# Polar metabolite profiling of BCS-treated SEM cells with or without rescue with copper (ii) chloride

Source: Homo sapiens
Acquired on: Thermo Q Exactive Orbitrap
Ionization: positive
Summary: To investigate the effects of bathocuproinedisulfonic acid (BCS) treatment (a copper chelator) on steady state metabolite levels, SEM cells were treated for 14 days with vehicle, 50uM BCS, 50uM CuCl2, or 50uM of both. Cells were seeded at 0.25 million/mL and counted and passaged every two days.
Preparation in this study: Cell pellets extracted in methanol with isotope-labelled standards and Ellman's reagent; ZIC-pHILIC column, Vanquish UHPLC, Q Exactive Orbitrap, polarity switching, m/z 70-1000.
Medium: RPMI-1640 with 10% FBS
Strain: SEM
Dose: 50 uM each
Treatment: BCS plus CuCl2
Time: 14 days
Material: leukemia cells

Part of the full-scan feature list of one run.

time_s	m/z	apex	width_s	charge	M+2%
439	107.070	6.4e4	27	-	-
439	256.175	6.3e4	13	-	-
440	172.152	2.3e5	71	-	-
440	115.465	1.8e5	13	-	-
440	536.165	1.3e5	72	-	-
440	80.049	1.1e5	58	-	-
440	100.076	1.0e5	132	-	-
440	312.126	7.9e4	50	-	-
440	200.128	6.7e4	13	-	-
441	263.076	2.7e5	22	-	-
441	158.092	2.4e5	15	-	-
441	116.680	1.8e5	15	-	-
441	79.021	1.3e5	56	-	-
441	192.138	1.2e5	40	-	-
441	445.176	1.1e5	49	-	-
441	362.156	9.7e4	16	-	-
441	417.004	8.8e4	13	-	-
441	219.174	8.6e4	48	-	-
441	236.149	8.5e4	19	-	-
441	185.117	8.3e4	19	-	-
441	125.096	8.1e4	19	-	-
441	102.091	7.8e4	15	-	-
441	202.144	6.9e4	16	-	-
443	155.045	1.8e5	18	-	-
443	395.993	1.3e5	47	-	-
443	116.058	1.2e5	10	-	-
443	537.079	1.1e5	18	-	-
443	150.998	1.0e5	15	-	-
443	116.105	1.0e5	19	-	-
443	196.097	8.6e4	12	-	-
443	462.361	7.3e4	39	-	-
443	195.088	6.7e4	13	-	-
444	241.154	8.1e5	16	1	-
444	214.180	1.1e5	61	-	-
444	354.984	8.3e4	16	-	-
444	252.159	7.5e4	37	-	-
444	260.197	6.8e4	12	-	-
446	146.980	6.7e5	114	-	-
446	200.055	4.1e5	16	-	-
446	389.118	2.0e5	9	-	-
446	440.942	1.6e5	46	-	-
446	142.097	1.0e5	50	-	-
446	328.010	7.7e4	28	-	-
447	164.143	2.0e5	96	-	-
447	113.035	1.8e5	19	-	-
447	274.055	9.0e4	7	-	-
447	115.095	8.9e4	53	-	-
447	115.075	7.3e4	39	-	-
447	226.159	6.7e4	13	-	-
447	175.148	6.7e4	21	-	-
449	278.076	3.5e5	16	-	-
449	393.289	1.3e5	134	-	-
449	141.091	1.0e5	48	-	-
449	254.084	9.6e4	49	-	-
449	175.123	7.7e4	43	-	-
449	522.251	7.3e4	42	-	-
450	285.107	1.9e5	24	-	-
450	456.161	1.6e5	9	-	-
450	325.063	1.2e5	18	-	-
450	182.071	8.9e4	7	-	-
450	631.047	7.8e4	19	-	-
452	303.081	7.6e5	18	-	-
452	189.123	4.1e5	13	-	-
452	132.065	2.7e5	21	-	-
452	378.131	2.3e5	10	-	-
452	184.060	1.8e5	24	-	-
452	192.116	1.7e5	10	-	-
452	155.107	1.5e5	179	-	-
452	142.086	1.4e5	62	-	-
452	217.028	1.3e5	10	-	-
452	347.096	1.2e5	18	-	-
452	121.065	1.1e5	10	-	-
452	170.081	1.0e5	103	-	-
452	836.905	8.8e4	28	-	-
452	280.162	8.5e4	120	-	-
452	164.092	6.9e4	30	-	-
452	279.093	6.5e4	36	-	-
453	155.071	1.6e5	13	-	-
453	311.179	1.1e5	50	-	-
453	190.102	9.6e4	7	-	-
453	217.107	9.2e4	49	-	-
453	252.997	6.8e4	39	-	-
455	119.049	8.5e5	12	1	-
455	144.096	5.8e5	13	-	-
455	150.076	4.2e5	18	-	-
455	250.051	3.2e5	52	-	-
455	129.092	2.8e5	12	-	-
455	118.065	2.5e5	15	-	-
455	184.108	2.3e5	25	-	-
455	194.113	2.0e5	12	-	-
455	129.064	2.0e5	12	-	-
455	186.124	1.7e5	50	-	-
455	137.060	1.4e5	13	-	-
455	236.072	1.1e5	9	-	-
455	91.054	1.1e5	27	-	-
455	293.060	1.1e5	9	-	-
455	159.113	9.5e4	39	-	-
455	211.096	9.1e4	46	-	-
455	210.100	8.8e4	43	-	-
455	257.090	8.7e4	10	-	-
